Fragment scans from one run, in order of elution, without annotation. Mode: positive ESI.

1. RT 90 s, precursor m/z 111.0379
mass/charge = 111.0415,102.9594,102.0315,100.0473,99.0128,96.0116,90.0067,88.0233,87.0038,79.0173,77.9945
norm. int. = 30,19,49,25,77,34,13,54,44,100,18

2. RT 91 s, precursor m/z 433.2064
mass/charge = 426.8686,417.0763,413.1516,371.2004,370.2091,348.2603,347.1816,267.9849,248.0596,227.0882,223.0944,222.9044,220.0820,214.1417,206.0985,205.0952,189.0715,188.0703,170.1155,146.0603,132.0784,120.0620
norm. int. = 25,30,47,21,22,22,37,11,11,39,33,32,24,36,13,100,46,88,21,26,34,26

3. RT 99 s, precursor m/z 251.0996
mass/charge = 251.0968,233.0278,169.0670,167.1057,136.0720,135.0836
norm. int. = 100,28,4,30,21,40

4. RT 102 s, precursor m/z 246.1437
mass/charge = 231.1138,230.9537,230.1206,229.1139,227.1178,227.0969,221.0385,218.9921,203.1279,184.1188,184.0919,183.1132,167.1031,144.1230,130.0460,126.8624,118.0836,111.1106,109.0603,103.0521,96.0865
norm. int. = 18,15,15,100,9,14,10,11,7,17,14,36,13,17,17,24,7,11,25,18,19

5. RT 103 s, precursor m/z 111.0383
mass/charge = 108.9108,98.0313,96.0076,82.0200
norm. int. = 23,63,100,5

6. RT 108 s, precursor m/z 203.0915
mass/charge = 191.1276,188.0685,187.1470,185.1562,183.9895,183.0657,177.9697,160.9724,159.9908,148.1894,143.9370,134.9866,134.0850,134.0206,116.9716,111.0436,101.0593,97.0634
norm. int. = 49,52,78,40,56,40,33,61,61,23,24,40,19,62,41,100,33,52

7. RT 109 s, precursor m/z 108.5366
mass/charge = 98.5133,98.0235,97.5124,87.9477,87.0032
norm. int. = 100,48,51,37,69

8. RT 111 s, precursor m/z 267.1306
mass/charge = 267.1287,250.0771,249.2070,249.1505,246.0163,244.0900,223.1183,216.1451,215.0563,185.9822,175.1408,175.1066,99.0398,83.0205
norm. int. = 100,24,26,23,23,5,17,13,18,21,27,17,13,28

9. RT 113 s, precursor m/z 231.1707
mass/charge = 231.1685,213.9209,213.1569,213.1075,212.1683,212.1249,209.9503,186.0771,185.1677,155.1395,153.0543,141.1058,136.0790,135.0768,132.0739,121.1143,121.0989,118.0923,110.0633,109.0666,88.0373
norm. int. = 100,26,27,22,28,28,33,28,36,30,31,31,30,25,14,15,29,23,25,31,25

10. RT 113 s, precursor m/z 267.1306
mass/charge = 267.1303,254.0380,248.9341,243.8789,240.1246,230.9600,209.1129,203.9165,203.0544,193.9523,175.1172,121.0836,118.8973,93.0707,81.9391
norm. int. = 100,22,20,26,23,25,4,2,23,2,15,15,2,15,26

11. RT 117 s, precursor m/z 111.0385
mass/charge = 99.0140,97.9035,90.0123,88.0213,82.9951,82.0182,79.0409
norm. int. = 100,52,72,75,55,73,7

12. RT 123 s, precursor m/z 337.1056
mass/charge = 335.2480,335.1920,335.1720,321.1458,319.1314,315.0688,312.0625,311.1817,293.1387,283.1506,280.1413,265.1549,264.2654,256.8817,251.0023,221.1245,199.9813,192.0330,187.0466,183.0982,182.0828,178.8009,173.0582,148.0758,134.0391
norm. int. = 67,53,51,83,60,76,8,61,43,83,62,46,24,50,71,58,54,39,51,75,100,8,85,39,78

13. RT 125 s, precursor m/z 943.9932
mass/charge = 943.9928,927.2679,885.2476,803.8593,799.0699,792.1506,776.1519,769.9835,751.6859,734.0767,696.2707,672.0410,657.8417,637.2485,630.1774,624.2081,604.1427,602.8680,582.1821,567.2941,497.0485,471.1917,416.0215,406.9966,389.9263,306.9562,230.0454,203.0260
norm. int. = 100,33,46,35,35,44,40,47,48,42,39,58,39,55,46,44,38,35,35,91,42,43,36,64,42,44,40,43

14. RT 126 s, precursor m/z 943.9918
mass/charge = 943.9972,897.6168,857.0845,798.9014,783.0624,767.1728,710.8502,658.9588,540.9501,534.0829,531.9533,527.2093,506.2517,505.1251,501.1559,476.0458,468.0082,458.1436,458.0883,443.1502,414.2070,408.9521,400.0005,367.1747,335.1750,323.1580,303.0747,283.1136
norm. int. = 100,27,19,19,23,22,18,17,23,18,23,23,20,21,18,21,24,20,18,31,35,25,21,17,28,17,18,22

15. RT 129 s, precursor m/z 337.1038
mass/charge = 337.0989,335.1714,330.6520,320.6720,320.0956,319.1235,317.1362,315.0651,307.1026,292.1082,284.1515,278.3109,276.7047,275.0999,255.1164,253.1673,219.0952,213.1626,184.0569,137.0602,129.1025,117.0899,87.0477
norm. int. = 89,52,36,46,6,29,23,44,26,28,33,4,31,21,53,26,41,36,34,100,40,44,56

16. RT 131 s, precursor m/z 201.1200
mass/charge = 201.1165,186.0201,185.0751,184.0893,183.1438,183.1002,169.0490,159.9852,159.9676,159.8344,159.1113,158.1167,153.9581,150.9855,148.9721,143.9561,140.1240,140.1057,139.8264,129.9577,125.0575,124.0813,123.0824,105.0679,96.0905,95.0846
norm. int. = 74,44,47,37,28,60,21,41,16,11,40,100,39,60,47,34,62,28,35,41,50,38,42,39,47,73

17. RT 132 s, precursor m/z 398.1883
mass/charge = 398.1941,379.1208,375.2176,370.1251,363.1377,355.1911,334.1385,301.0965,287.0844,284.1313,268.0630,254.9734,251.1186,249.0564,241.0218,237.1121,226.0437,223.0915,215.1291,187.1552,181.9780,181.0835,168.0687,167.0689,164.1457,159.0838,153.0517,104.0738
norm. int. = 100,26,24,23,27,28,32,41,39,25,23,23,32,25,24,26,24,23,23,26,23,27,26,96,34,37,28,32

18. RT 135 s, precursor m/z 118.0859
mass/charge = 118.0854,80.7807
norm. int. = 100,27

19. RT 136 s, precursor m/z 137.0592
mass/charge = 137.0590,123.0118
norm. int. = 100,29

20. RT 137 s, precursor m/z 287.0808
mass/charge = 287.0814,285.1620,269.1383,259.0656,243.1158,210.1116,197.0292,193.1254,189.0010,185.0751,183.0873,180.0417,178.0696,177.0680,176.9291,172.1075,171.1413,171.1205,165.1023,153.0174,143.1154,135.0221,121.0377,111.0185,105.0720,99.0771,97.0035,86.9458
norm. int. = 69,11,9,8,11,11,11,9,11,8,11,10,38,100,14,19,10,11,15,9,23,10,8,13,10,10,21,13

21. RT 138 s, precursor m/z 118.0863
mass/charge = 118.0852,92.7622
norm. int. = 100,14

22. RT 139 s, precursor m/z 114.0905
mass/charge = 114.0924,79.9023
norm. int. = 100,31

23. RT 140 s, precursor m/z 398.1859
mass/charge = 398.1859,383.1883,382.0373,379.0861,378.1113,363.1670,353.1933,352.1849,346.1343,345.1346,337.1652,317.1433,307.1584,287.0946,244.1366,239.1122,217.1253,198.1162,168.0786,167.0955,167.0679,155.0801,152.0475,144.9573,142.1278,140.0734,131.0478,126.0578
norm. int. = 73,36,29,40,34,41,35,58,33,64,36,34,28,31,27,43,44,37,42,37,100,41,44,33,29,41,34,34

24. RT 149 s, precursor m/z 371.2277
mass/charge = 371.2229,366.2766,356.3201,355.1502,354.2180,351.0226,338.1554,309.1861,293.1796,290.0700,289.2783,283.1975,265.1709,223.0027,220.0940,216.0780,198.0519,195.1197,188.0703,182.0789,177.1141,150.0905,134.0994,133.0857,130.0847,109.0604,89.0580,87.8677
norm. int. = 100,37,32,31,25,29,31,31,25,27,29,35,31,31,35,25,26,29,28,39,52,27,34,35,27,34,33,46

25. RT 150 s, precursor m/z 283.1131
mass/charge = 281.1338,268.1252,267.1462,267.0910,265.1129,259.0210,252.1216,248.1257,243.2306,243.1362,240.1217,225.1064,223.1333,223.0056,219.2072,218.9748,211.1090,197.1186,194.0798,183.0605,163.0652,153.1257,149.0596,141.0917,137.0944,127.1068,121.0946,85.0232
norm. int. = 67,56,53,40,32,38,70,46,71,100,88,32,56,54,42,50,61,55,62,47,40,39,51,73,72,46,64,47

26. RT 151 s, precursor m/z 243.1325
mass/charge = 243.1301,227.1963,227.1633,225.7662,225.1424,208.1512,207.1363,206.8740,197.1298,195.1365,191.1115,183.1037,172.0843,167.1034,157.0845,153.1282,153.0913,149.0959,133.1041,132.0990,123.1223,123.0785,121.0641,115.0362,110.9726,93.0689,86.0937,84.0436
norm. int. = 89,29,28,43,34,26,41,29,100,34,32,24,28,22,31,24,29,24,27,49,29,29,27,32,19,25,40,29

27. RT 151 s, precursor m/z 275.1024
mass/charge = 275.1002,259.1559,257.1428,255.8793,241.1611,241.1395,239.1002,231.1395,223.1335,221.1247,215.1091,212.0920,211.2083,209.1160,203.0919,202.0870,197.0992,196.0763,195.0949,188.0677,185.1024,184.0724,183.0979,168.0830,159.0927,156.0870,130.0644,127.0733
norm. int. = 65,27,40,40,27,26,30,30,28,29,31,30,28,28,26,77,28,26,27,26,26,73,36,45,100,27,31,29

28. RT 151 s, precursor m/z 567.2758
mass/charge = 562.2494,513.2406,478.2047,443.1216,410.1797,399.0634,392.1992,380.2525,370.1907,369.1738,360.0752,306.2049,301.0678,293.1356,279.1742,259.1108,257.1625,249.1132,239.1709,228.1351,211.1043,207.1372,202.0672,199.0577,181.0493,163.0450,140.0712,113.0703
norm. int. = 45,39,40,37,38,36,33,40,40,48,43,35,45,31,38,33,32,46,33,31,36,31,31,31,100,36,36,44

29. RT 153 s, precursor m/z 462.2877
mass/charge = 462.2873,447.2235,446.2614,445.2683,441.8795,417.1785,405.1704,402.1908,401.2305,379.0826,327.0606,299.1392,289.0587,280.9106,275.1035,265.1425,242.9611,234.9927,217.1213,211.1100,202.0785,189.1132,174.0981,165.0973,147.0761,147.0376,129.1049,124.0438
norm. int. = 40,23,25,100,25,28,22,24,22,22,29,22,24,28,23,77,23,22,26,26,22,23,24,27,27,23,28,33

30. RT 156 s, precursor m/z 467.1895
mass/charge = 467.1895,464.5620,449.2398,449.1092,439.9887,369.0213,342.9725,335.1465,332.1979,304.9053,299.1153,297.0217,281.1274,273.0697,226.1129,207.9592,205.0539,195.1449,193.0470,190.0494,171.1390,165.0642,158.0628,145.0964,132.1084,123.0451,96.9990,90.8898
norm. int. = 100,14,11,10,12,12,13,13,10,11,14,11,11,10,10,14,17,14,11,11,11,16,16,12,16,15,14,14

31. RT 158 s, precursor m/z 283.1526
mass/charge = 283.1541,268.0764,267.1171,265.1486,265.1259,265.1032,264.2688,256.1623,251.0843,247.1278,246.1569,246.0820,221.0359,219.2043,217.0874,209.8093,196.1040,195.0976,188.0703,187.1309,167.0648,165.0871,164.1102,139.1058,133.1065,127.0732,115.0809,109.0999
norm. int. = 100,29,26,23,46,35,16,29,13,14,22,35,29,24,20,6,34,30,42,27,39,41,29,8,30,14,32,27

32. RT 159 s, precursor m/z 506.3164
mass/charge = 506.3135,490.2997,489.3553,486.2891,445.1698,437.2362,407.2656,341.1375,330.0199,284.0913,278.6958,263.1453,246.1692,241.9023,224.1411,195.1225,189.1180,178.9924,177.1109,163.0779,157.0744,157.0320,143.1416,137.0851,133.0903,104.0699,99.0458,89.0568
norm. int. = 69,76,47,47,50,49,56,46,49,50,46,46,57,58,62,77,64,50,54,70,63,54,48,47,53,46,100,67

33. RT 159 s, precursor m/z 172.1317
mass/charge = 164.0771,154.1234,154.0865,153.0912,149.9419,141.9644,135.0800,127.0732,125.9641,125.0999,124.0991,113.0913,111.0793,109.1046,93.0247
norm. int. = 42,100,35,28,38,48,55,52,34,48,37,47,38,60,50

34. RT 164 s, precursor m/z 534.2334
mass/charge = 531.7888,531.2159,502.2925,499.3208,452.1795,419.2029,417.0687,407.2296,375.1872,373.1261,294.1540,285.1096,282.1447,273.0926,271.1015,268.1089,267.1495,239.0724,231.0538,217.0610,195.0282,179.0669,177.1223,162.0691,146.0893,138.0621,137.0588,133.0674
norm. int. = 53,53,52,53,44,41,51,47,91,41,40,53,40,42,100,52,42,54,47,41,42,46,48,40,39,42,79,49

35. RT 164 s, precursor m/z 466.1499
mass/charge = 464.2086,450.1270,449.1268,409.0409,361.1773,352.2379,346.9858,339.1631,309.1233,293.0934,273.0642,255.0563,248.9813,239.1154,220.0911,216.0985,210.1579,206.1569,195.0756,192.0248,191.1004,177.0684,175.1173,169.1241,156.0745,151.0761,129.1071,114.0935
norm. int. = 11,11,64,12,13,11,13,13,11,23,18,20,14,13,11,14,11,12,22,12,13,100,14,11,12,16,15,15

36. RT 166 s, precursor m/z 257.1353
mass/charge = 257.1366,239.1660,239.0170,231.8248,223.1243,221.1215,215.0884,212.0149,203.1111,199.0659,197.0767,197.0376,182.1122,163.0746,157.0071,154.1284,151.1102,139.0729,133.0887,128.0363,99.0477
norm. int. = 100,29,16,21,7,24,18,11,20,30,29,9,33,33,20,20,23,23,44,38,28

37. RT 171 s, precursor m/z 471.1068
mass/charge = 471.1077,469.2329,453.3456,453.2169,435.3448,428.3199,425.2644,420.1025,400.1319,397.2065,337.2200,325.0979,295.0465,292.0471,255.0612,239.0815,226.1933,225.1123,224.0725,223.1361,219.1038,218.0713,217.0608,202.1037,189.8601,181.0514,177.0659,176.0971
norm. int. = 100,15,31,11,12,13,10,11,10,12,12,10,14,12,16,19,11,10,10,13,13,10,41,11,10,11,17,12

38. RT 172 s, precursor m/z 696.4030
mass/charge = 696.4014,694.7925,647.3416,544.6137,499.1916,462.1202,438.2052,436.2266,435.2219,435.1561,398.2215,391.2662,391.1917,368.1801,354.1580,349.0624,348.1753,347.1640,320.0175,287.0273,266.0944,256.1335,243.1127,241.1005,153.0554,134.0851,131.0706,127.0418
norm. int. = 100,34,86,38,34,29,33,27,41,28,29,29,27,35,34,29,33,39,37,34,36,33,30,33,27,39,39,33

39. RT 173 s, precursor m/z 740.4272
mass/charge = 740.4304,691.3669,582.3026,500.1917,479.2489,435.2234,393.2034,391.1987,390.1386,372.9648,351.0598,348.1787,347.1635,317.1612,303.1389,302.0756,278.7091,260.0875,254.0634,249.0754,215.0943,197.0815,178.1105,177.0667,161.0886,153.0544,151.0418,133.0864
norm. int. = 100,43,34,49,51,97,35,80,35,35,35,34,63,53,51,37,37,43,35,48,47,56,51,40,33,59,31,33

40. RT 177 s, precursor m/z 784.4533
mass/charge = 784.4556,782.3796,772.3365,736.4053,735.3983,574.6101,523.2664,479.2468,436.2257,435.2252,431.1805,391.2982,391.1999,348.1786,347.1664,318.1748,304.1525,303.1440,301.0954,300.0925,285.1348,241.1089,215.0887,185.0808,178.1203,133.0849,129.0575,109.0269
norm. int. = 100,38,28,45,45,28,37,41,33,53,29,32,56,33,66,30,28,90,29,29,46,46,28,31,28,77,28,61

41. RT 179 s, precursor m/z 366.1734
mass/charge = 364.1834,348.1942,331.1957,331.1428,329.1973,328.0837,319.0725,318.1322,305.0961,302.1138,276.0837,245.1319,235.0964,213.1252,207.1114,205.0908,203.0881,199.1081,198.9931,185.0803,177.1171,168.0736,164.0772,155.0456,141.0871,133.1087,130.0440,129.0567
norm. int. = 70,42,46,55,42,42,53,44,41,37,62,43,50,41,46,38,100,47,36,72,45,38,42,50,40,38,43,50

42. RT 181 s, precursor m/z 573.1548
mass/charge = 573.1550,570.1962,556.3677,507.4964,477.8741,463.1508,441.2653,423.1971,413.1279,393.1899,381.2260,375.1763,361.1698,337.1144,336.1843,327.1517,298.1978,291.1206,266.0687,221.1175,195.0976,188.0840,186.0746,180.0926,177.0937,177.0651,174.0587,107.0519
norm. int. = 100,37,37,38,39,43,41,46,39,58,46,37,42,43,37,42,37,46,48,40,38,39,49,57,64,63,38,41

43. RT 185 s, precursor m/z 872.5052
mass/charge = 872.5024,831.7668,824.4587,568.2876,567.3044,523.2725,479.2522,436.2249,435.2192,405.3024,391.2000,349.1927,349.1369,348.1725,347.1692,303.1349,293.1082,285.1398,285.1200,259.1167,241.1043,199.0969,197.0852,185.0780,177.1112,139.0519,134.0907,108.0311
norm. int. = 100,13,13,13,27,36,22,14,18,17,28,13,13,19,21,12,16,13,22,20,25,12,13,19,20,14,13,13

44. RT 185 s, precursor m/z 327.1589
mass/charge = 327.1620,325.1914,319.2039,318.2004,309.2386,309.2072,267.1593,255.0817,237.1338,237.1124,217.0815,207.0799,206.9712,199.1221,189.1077,185.1105,179.1015,167.1008,145.0665,142.0900,137.0618,133.0995,132.0557,124.0770,117.0900,89.0644,85.0251,84.0800
norm. int. = 61,45,52,50,48,45,49,46,45,44,42,44,46,51,50,41,41,52,48,62,100,39,40,40,45,50,45,42

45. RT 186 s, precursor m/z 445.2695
mass/charge = 435.2186,423.2162,420.7439,391.1960,388.2507,381.2142,373.1849,349.1834,317.1584,314.6843,305.1509,303.1481,285.1360,283.1714,241.1052,239.1478,217.1001,212.1504,197.0828,195.1216,177.1109,171.0647,168.1245,153.0565,133.0858,124.0977,109.0278,89.0596
norm. int. = 42,43,33,28,24,23,26,36,30,24,38,30,25,72,27,91,24,33,31,52,24,23,43,23,100,23,58,64

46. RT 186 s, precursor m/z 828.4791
mass/charge = 828.4794,779.4606,585.6220,568.2687,567.2911,523.2740,495.1494,479.2430,469.0499,435.2223,405.1862,401.1575,391.1944,329.1502,329.1249,304.1488,303.1420,285.1344,285.0975,271.1151,267.0813,219.1271,213.1076,175.0949,151.0638,135.0422,125.0577,101.0601
norm. int. = 77,36,42,33,36,100,34,44,34,59,40,34,63,36,35,37,49,80,39,37,33,42,34,37,35,33,34,53

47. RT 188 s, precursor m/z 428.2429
mass/charge = 426.1998,424.2567,412.2271,412.1053,396.2128,391.1926,350.1961,347.1713,327.2068,316.2272,310.1340,285.1329,284.1550,283.1773,275.1429,269.0732,264.0813,243.9317,197.0785,195.1447,195.1252,153.0535,151.0923,140.0452,133.0856,121.1034,109.0272,89.0614
norm. int. = 52,48,48,46,58,100,61,48,64,52,51,96,48,56,64,52,49,46,55,46,66,89,57,49,53,58,63,83

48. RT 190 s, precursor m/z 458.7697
mass/charge = 435.2570,435.2242,412.7319,394.7304,373.1913,372.2071,371.2160,347.1707,344.2346,337.1873,329.6914,327.2077,310.1306,306.1674,305.1598,301.2090,285.1311,283.1773,277.0688,241.1053,240.1526,239.1510,225.1243,153.0501,142.9443,133.0851,123.0582,89.0572
norm. int. = 26,32,28,23,24,32,25,24,24,27,24,42,23,45,28,35,24,100,31,59,23,32,25,39,30,59,30,55

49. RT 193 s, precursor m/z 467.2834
mass/charge = 445.7451,445.2344,436.2223,434.7431,434.2440,393.2194,392.2017,391.1954,328.2090,327.2049,306.1592,300.2023,285.1317,283.1719,261.1348,239.1502,221.1365,212.1468,197.0786,195.1214,173.0741,154.0571,153.0533,151.0946,133.0836,109.0280,97.0596,89.0594
norm. int. = 30,39,36,40,31,52,51,37,45,46,39,36,36,41,41,47,37,36,30,54,37,30,63,35,100,69,30,54

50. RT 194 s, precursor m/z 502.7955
mass/charge = 501.2060,485.7723,479.2543,437.2259,435.2226,408.2253,391.1987,371.2239,344.2285,329.1563,327.1997,306.1707,283.1752,261.1274,239.1497,219.1190,215.0798,197.0781,196.1228,195.1216,178.1185,153.0567,152.0992,137.0526,133.0832,131.0684,109.0304,89.0570
norm. int. = 49,17,32,24,19,17,55,17,17,23,45,17,55,23,100,21,17,26,19,45,30,19,16,17,63,23,22,43

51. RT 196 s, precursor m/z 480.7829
mass/charge = 479.2563,478.2002,466.2172,405.2094,389.1343,372.2094,349.1852,337.1364,327.2015,317.1755,314.6768,305.1550,283.1708,281.1575,269.0997,241.1122,239.1467,226.1277,197.1259,195.1244,177.1112,168.1188,153.0541,137.0642,133.0841,133.0640,109.0273,107.0477
norm. int. = 78,34,36,43,34,36,41,42,51,52,40,40,43,64,34,34,48,35,42,42,48,42,50,41,86,50,53,100

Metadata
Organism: Homo sapiens
Mass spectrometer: maXis
Study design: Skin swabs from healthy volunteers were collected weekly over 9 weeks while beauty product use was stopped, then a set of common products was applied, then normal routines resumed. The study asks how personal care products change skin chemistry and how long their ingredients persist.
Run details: method: C18 positive ESI, maXis Q-TOF; treatment: personal products resumed; clinical group: healthy; material: skin swab, Arm; time: week 9
Study: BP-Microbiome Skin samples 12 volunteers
